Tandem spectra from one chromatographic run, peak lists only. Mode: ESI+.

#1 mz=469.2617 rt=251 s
89.060:58 125.059:36 133.086:78 163.081:31 177.112:64 189.047:47 218.103:60 233.077:116 234.081:50 247.098:47 251.088:73 261.115:122 262.128:41 351.176:35 409.225:37 449.247:59 467.261:446 469.262:999

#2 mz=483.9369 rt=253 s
89.060:62 125.097:51 140.070:61 144.080:74 166.088:49 207.060:60 217.085:67 233.074:86 245.116:49 247.091:81 265.139:57 293.143:48 421.166:50 481.251:122 481.286:167 481.932:151 482.266:217 483.938:999

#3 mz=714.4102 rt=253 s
89.059:26 107.050:15 133.088:35 177.114:18 217.085:55 229.079:19 349.164:27 349.203:23 351.218:37 359.157:14 377.220:17 391.208:20 423.165:28 593.251:17 599.270:25 711.402:36 712.387:17 714.411:999

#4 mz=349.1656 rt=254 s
99.045:13 123.045:16 207.114:12 211.067:16 247.090:12 249.149:14 251.125:13 261.115:37 305.174:16 333.208:88 334.212:14 347.183:24 349.165:999

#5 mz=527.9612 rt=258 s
89.059:32 90.063:22 131.072:23 133.084:49 149.061:23 177.113:22 188.105:25 233.077:62 261.117:33 287.154:23 289.145:24 317.131:33 391.206:23 511.276:28 525.265:40 525.958:187 526.291:93 527.960:999

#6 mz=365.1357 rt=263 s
95.085:50 97.060:60 105.035:114 117.066:85 125.057:55 141.091:92 149.059:93 241.121:131 249.143:102 251.125:133 259.132:999 260.137:241 293.135:73 303.161:79 349.197:75 363.180:218 363.213:617 365.135:236

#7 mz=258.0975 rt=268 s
105.033:999 106.034:179 160.989:453 163.071:333 179.001:313 197.010:270 215.021:156

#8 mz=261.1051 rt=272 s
105.031:53 106.035:14 115.005:24 160.987:105 161.992:20 164.981:9 176.009:15 178.999:67 180.001:15 180.999:15 182.992:18 197.008:60 198.012:18 203.023:11 211.030:9 215.018:41 216.024:20 261.105:999

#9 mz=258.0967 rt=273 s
105.031:902 112.989:62 115.004:60 147.980:88 160.988:999 161.992:74 163.072:244 165.990:53 173.044:46 175.002:61 178.998:839 180.001:68 184.001:45 191.057:64 193.014:64 197.009:659 198.012:43 215.019:360

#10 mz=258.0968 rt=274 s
105.031:999 106.033:56 112.989:51 115.005:69 117.000:57 160.988:926 163.073:217 165.991:54 175.004:50 178.998:790 180.003:51 184.001:52 191.056:46 193.013:43 197.008:520 198.012:57 211.023:56 215.019:355

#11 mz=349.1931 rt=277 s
105.032:54 125.094:66 135.112:56 149.095:50 163.068:65 195.032:60 197.013:78 209.042:53 213.043:67 227.059:74 231.048:62 245.066:224 263.081:74 287.078:62 347.137:149 347.176:96 349.193:999

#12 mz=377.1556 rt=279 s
105.031:468 145.065:111 160.988:934 173.046:152 178.999:761 180.002:82 191.056:165 197.009:749 197.080:351 206.084:137 209.063:105 215.018:562 237.039:81 258.097:999 277.070:479 295.080:712 296.083:126 313.091:210

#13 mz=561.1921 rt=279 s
160.988:193 178.998:223 197.009:169 215.016:111 261.106:288 262.108:115 277.069:193 278.074:47 295.080:420 296.084:49 313.091:231 314.095:42 321.162:42 323.075:999 323.176:81 324.078:147 341.085:350 342.088:61

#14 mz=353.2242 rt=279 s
107.085:26 114.064:25 123.078:23 149.055:21 160.988:40 178.997:28 197.005:21 215.021:42 259.172:20 334.204:21 335.210:26 351.207:184 353.223:999

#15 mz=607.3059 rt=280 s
89.059:79 124.079:87 133.084:113 261.105:155 269.101:88 277.213:84 333.168:85 351.179:199 353.226:152 365.134:84 366.134:125 367.135:108 367.199:85 369.191:859 370.195:227 387.199:999 388.204:122 607.301:155

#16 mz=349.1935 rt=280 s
83.082:69 99.078:86 109.099:141 211.064:108 229.070:313 233.073:100 243.084:66 247.080:183 251.091:227 259.120:80 267.116:111 269.101:156 287.112:232 333.167:213 334.175:110 347.107:142 347.174:104 349.193:999

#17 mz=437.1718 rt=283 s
117.067:112 131.082:105 133.099:110 142.072:40 157.099:54 175.108:102 257.111:86 291.188:38 293.132:44 317.131:178 347.208:44 377.152:486 378.158:84 417.252:119 434.222:49 435.227:518 435.264:999 437.172:623

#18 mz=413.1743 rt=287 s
105.031:143 109.062:29 115.037:27 117.068:33 125.095:91 131.085:33 149.057:999 150.058:68 159.063:36 165.087:38 171.097:27 175.109:26 189.107:32 209.110:27 233.072:56 235.131:102 247.109:26 411.278:29

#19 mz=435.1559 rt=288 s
83.084:89 97.099:338 107.083:131 125.093:876 153.088:139 171.098:707 175.107:168 189.109:259 227.124:999 228.127:121 235.128:292 245.134:837 246.138:132 377.151:245 397.215:95 415.226:144 433.250:118 435.156:346

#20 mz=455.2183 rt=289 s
81.069:29 97.099:26 109.065:23 125.094:29 142.938:28 153.088:25 171.095:39 189.108:44 211.089:248 245.134:105 247.138:28 267.116:99 268.118:59 452.223:31 452.258:91 453.271:48 455.217:999

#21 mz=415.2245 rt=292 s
83.084:198 93.067:74 97.099:614 98.102:82 107.083:206 125.094:999 126.098:99 135.077:82 153.088:67 171.098:693 172.102:98 189.109:146 209.055:57 227.124:519 228.126:82 261.106:111 301.106:51 415.226:312

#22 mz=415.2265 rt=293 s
83.081:77 97.099:517 107.084:244 125.093:999 126.096:69 131.082:90 133.097:81 153.088:204 171.098:447 172.104:82 175.107:129 189.109:161 227.124:427 228.129:109 233.073:106 253.079:67 261.106:263 415.229:215

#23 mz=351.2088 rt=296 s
133.099:21 349.193:117 351.208:999

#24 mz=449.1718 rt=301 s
95.082:16 121.063:13 137.094:14 191.101:15 193.115:27 209.108:15 229.066:23 249.138:25 261.106:20 307.141:15 333.088:46 333.197:17 351.209:18 387.205:20 430.232:14 447.225:57 447.259:104 449.171:999

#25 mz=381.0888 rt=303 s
149.056:39 215.016:41 227.053:38 233.074:999 234.076:61 301.078:32 379.166:35 379.211:75 381.087:535

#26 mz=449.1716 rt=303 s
121.096:9 125.093:17 139.110:11 171.098:11 185.111:12 193.113:9 203.124:11 227.122:20 233.075:16 241.140:18 245.137:19 259.149:17 333.089:245 333.198:10 334.094:43 411.229:10 447.263:36 449.171:999

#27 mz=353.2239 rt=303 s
91.053:47 179.000:61 249.038:38 333.201:52 351.208:999 353.224:809

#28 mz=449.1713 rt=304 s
163.072:6 193.115:6 205.081:7 209.107:7 233.073:41 241.138:6 271.204:7 291.153:6 333.091:286 333.196:7 334.092:54 335.097:11 351.213:7 447.228:26 449.172:999

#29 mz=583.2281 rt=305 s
95.047:43 117.069:60 143.084:145 159.115:76 201.124:273 202.126:49 261.143:62 283.125:108 343.147:99 403.170:232 463.188:459 464.190:132 465.200:36 523.207:696 524.210:166 525.214:46 581.350:42 583.227:999

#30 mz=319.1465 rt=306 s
141.019:17 197.111:234 198.116:24 234.142:18 319.145:999

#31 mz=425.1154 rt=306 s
105.031:61 149.053:14 163.072:106 233.072:49 349.159:14 381.091:21 422.251:23 422.287:18 423.229:29 425.113:999

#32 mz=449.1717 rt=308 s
89.058:31 105.031:170 106.035:21 139.109:24 149.020:277 149.057:999 150.023:37 150.060:94 193.046:29 193.083:35 227.124:37 241.140:26 327.136:29 447.264:30 449.172:184

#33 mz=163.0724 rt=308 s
77.039:43 105.032:200 121.026:999 122.028:54

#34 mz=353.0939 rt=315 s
107.087:46 109.100:28 149.056:28 160.988:29 161.093:27 165.053:33 215.018:32 229.070:31 233.070:27 297.040:95 351.177:59 351.204:57 353.093:999

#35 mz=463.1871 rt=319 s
164.917:32 233.073:30 347.104:121 348.109:21 349.114:10 461.202:9 461.272:30 463.186:999

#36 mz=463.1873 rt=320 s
233.074:47 234.079:8 341.151:6 347.105:200 348.108:38 461.239:14 461.274:12 463.187:999

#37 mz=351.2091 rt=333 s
121.060:44 165.082:58 197.011:75 291.188:290 292.193:73 349.195:145 349.233:89 351.208:999

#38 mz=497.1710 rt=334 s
95.085:13 125.095:15 145.101:13 149.057:16 157.074:13 233.074:230 234.079:31 261.103:94 262.106:18 289.137:13 299.182:14 381.088:117 382.088:25 494.306:20 495.200:44 495.314:16 497.170:999

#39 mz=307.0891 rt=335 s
91.052:64 105.031:54 133.097:54 193.120:61 291.189:113 305.168:86 307.089:999

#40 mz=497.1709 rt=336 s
129.048:76 163.072:23 193.112:19 215.143:19 261.105:148 277.065:150 278.063:46 409.114:18 495.188:20 495.249:38 495.307:30 497.171:999

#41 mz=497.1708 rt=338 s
125.093:5 149.058:11 157.079:17 233.074:145 234.079:17 261.106:28 305.095:10 375.132:7 381.089:103 382.092:17 495.285:11 497.170:999

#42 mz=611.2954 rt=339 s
123.039:22 149.056:20 171.096:29 193.113:19 197.075:31 211.090:81 225.102:20 227.120:47 261.107:19 269.130:21 365.095:26 423.193:288 424.191:39 437.208:112 438.224:20 553.252:35 609.322:95 611.295:999

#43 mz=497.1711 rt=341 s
157.082:10 233.075:453 234.078:51 277.064:30 305.093:14 381.089:358 382.091:79 383.094:11 497.171:999

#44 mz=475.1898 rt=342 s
105.031:300 149.021:224 149.057:999 149.091:76 150.060:94 161.032:497 163.072:444 217.094:86 223.090:222 257.095:236 299.097:112 355.161:508 359.114:95 361.123:241 415.179:651 416.182:152 473.246:110 473.293:98

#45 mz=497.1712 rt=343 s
105.032:14 129.049:180 163.073:22 233.074:71 234.075:14 261.104:45 277.064:371 278.067:38 317.094:16 375.137:102 376.139:24 381.088:46 382.091:14 409.122:12 497.171:999

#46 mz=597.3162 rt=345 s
193.117:51 211.088:58 227.124:111 245.133:74 337.099:55 351.212:76 353.233:60 371.212:67 389.163:149 409.217:175 437.208:68 495.250:53 593.867:98 594.361:110 595.205:48 595.247:57 595.337:999 597.316:763

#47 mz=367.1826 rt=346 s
106.989:32 134.981:502 152.992:530 153.995:29 162.975:433 163.979:24 180.986:999 181.991:34 198.996:111 237.049:39 365.126:29

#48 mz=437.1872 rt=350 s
109.099:30 165.089:29 335.177:37 353.191:30 434.254:63 435.266:327 437.186:999

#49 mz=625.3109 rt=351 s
393.963:27 455.982:31 475.988:27 477.982:49 540.000:106 541.001:32 558.010:42 622.020:999 623.023:260 625.311:59

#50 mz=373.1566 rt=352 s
105.033:61 123.077:46 135.080:45 142.936:69 149.057:92 239.064:58 307.136:39 343.165:46 358.196:52 371.270:134 373.156:999

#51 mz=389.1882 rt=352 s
136.919:999 138.917:80 149.020:46 154.929:740 156.924:47 172.940:345 174.939:40 190.949:131 192.873:45 225.146:38 261.167:41 305.103:112 306.107:39 308.850:41 323.112:225 341.124:262 359.136:76 389.187:138

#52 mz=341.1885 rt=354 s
105.032:142 125.092:53 136.919:70 145.098:51 163.071:71 269.129:218 285.127:128 341.187:999

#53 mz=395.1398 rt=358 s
122.016:63 135.042:61 147.111:63 157.022:75 173.081:47 279.057:147 335.196:50 355.211:50 379.309:85 393.122:120 393.217:77 393.255:43 395.140:999

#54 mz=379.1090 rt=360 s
105.031:290 106.035:51 149.057:999 150.059:373 151.062:101 152.066:22

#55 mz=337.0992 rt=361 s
105.031:329 106.035:37 149.056:129 150.059:27 151.059:12 160.987:82 161.991:26 178.999:79 180.001:14 182.991:22 185.017:7 197.006:47 198.013:16 200.999:9 215.019:25 216.019:13 267.053:8 337.098:999

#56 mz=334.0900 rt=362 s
105.031:613 106.034:52 149.056:999 150.060:110 160.988:186 178.998:176 197.008:139 215.018:95 249.038:28 267.049:29

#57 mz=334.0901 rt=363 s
77.037:23 105.031:639 106.034:47 149.057:999 150.060:107 160.987:221 178.998:232 197.008:186 215.019:96 249.039:36 267.048:34

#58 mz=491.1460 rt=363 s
105.031:538 106.035:43 149.057:806 150.060:83 160.988:119 178.998:107 197.009:84 215.019:58 249.039:72 267.049:94 285.059:58 334.090:999 335.093:115 371.074:215 372.077:44 389.084:72 475.099:498 476.103:140

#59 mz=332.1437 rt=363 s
77.037:20 105.031:594 106.034:45 149.056:999 150.060:79 160.988:249 178.998:223 197.008:149 215.019:104 249.040:29 267.050:29

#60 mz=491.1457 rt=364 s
105.031:538 106.035:50 149.057:882 150.060:92 160.988:121 178.998:105 197.008:97 215.019:74 249.038:77 267.049:85 285.059:45 334.090:999 335.093:91 371.074:241 372.076:47 389.081:68 475.101:433 476.102:149

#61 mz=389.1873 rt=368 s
109.099:40 149.057:114 160.988:120 178.999:67 197.006:119 233.074:999 234.077:137 249.038:36 257.131:41 387.171:92 387.211:87 387.257:42 389.185:805

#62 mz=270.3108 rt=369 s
102.124:20 105.031:34 149.056:61 150.060:12 184.202:18 186.218:342 187.221:36 270.310:999

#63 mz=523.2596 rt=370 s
105.031:396 106.034:81 149.056:999 157.078:93 162.976:106 180.986:391 188.993:76 216.985:118 218.999:76 234.995:254 244.980:304 251.064:250 261.105:379 262.989:759 305.090:147 409.114:152 410.122:97 521.297:127

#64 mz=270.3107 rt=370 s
85.098:10 102.126:35 105.031:16 149.055:18 184.201:22 186.218:320 187.223:38 225.066:7 270.310:999

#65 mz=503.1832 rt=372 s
99.042:33 105.031:149 149.056:999 150.060:116 193.082:36 337.122:22

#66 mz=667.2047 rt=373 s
233.074:237 234.077:25 337.099:999 337.229:71 338.102:186 339.104:34 339.245:477 340.248:66 353.093:210 354.097:29 355.211:66 373.219:114 391.230:27

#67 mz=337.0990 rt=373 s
95.081:19 105.032:107 107.084:15 109.100:15 121.098:19 133.099:17 149.056:38 178.996:34 197.006:18 199.061:27 203.107:16 213.074:27 217.072:16 229.070:24 247.082:19 319.191:40 325.200:31 337.099:999

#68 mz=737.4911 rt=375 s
239.081:5 337.096:5 421.190:6 433.205:7 434.209:7 494.231:7 614.273:9 674.289:28 675.289:8 734.309:51 735.311:21 735.468:9 737.492:999

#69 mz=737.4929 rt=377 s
157.097:8 239.082:5 265.248:7 295.140:5 554.248:11 613.266:5 614.269:13 674.289:34 675.296:7 734.309:57 735.313:29 735.469:5 737.492:999

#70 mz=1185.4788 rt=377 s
503.269:5 885.378:6 945.399:6 1005.428:8 1006.420:8 1065.434:39 1066.448:18 1067.444:9 1125.459:151 1126.458:78 1127.469:31 1128.470:11 1183.450:5 1185.479:999

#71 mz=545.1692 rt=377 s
119.048:44 139.070:24 147.040:97 148.043:32 149.058:88 233.073:53 261.104:21 280.161:20 317.200:29 337.097:350 337.229:26 338.106:87 423.135:59 429.263:29 462.185:27 480.204:39 543.321:110 545.170:999

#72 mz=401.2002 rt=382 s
105.032:11 215.008:9 271.067:97 272.072:9 289.076:99 290.081:9 311.185:8 345.138:352 346.143:76 347.146:9 401.200:999

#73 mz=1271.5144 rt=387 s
169.099:10 353.181:11 495.286:10 539.179:40 589.320:12 615.322:11 649.335:10 675.337:10 795.379:13 1091.455:11 1151.472:39 1152.472:23 1153.485:13 1211.493:150 1212.501:63 1213.496:43 1214.497:18 1271.517:999

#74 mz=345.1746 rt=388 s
105.030:53 106.033:15 163.072:76 215.040:101 216.042:19 233.051:158 234.048:15 235.058:13 289.113:494 290.116:45 307.094:16 345.174:999

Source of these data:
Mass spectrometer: maXis
Run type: blank
Method: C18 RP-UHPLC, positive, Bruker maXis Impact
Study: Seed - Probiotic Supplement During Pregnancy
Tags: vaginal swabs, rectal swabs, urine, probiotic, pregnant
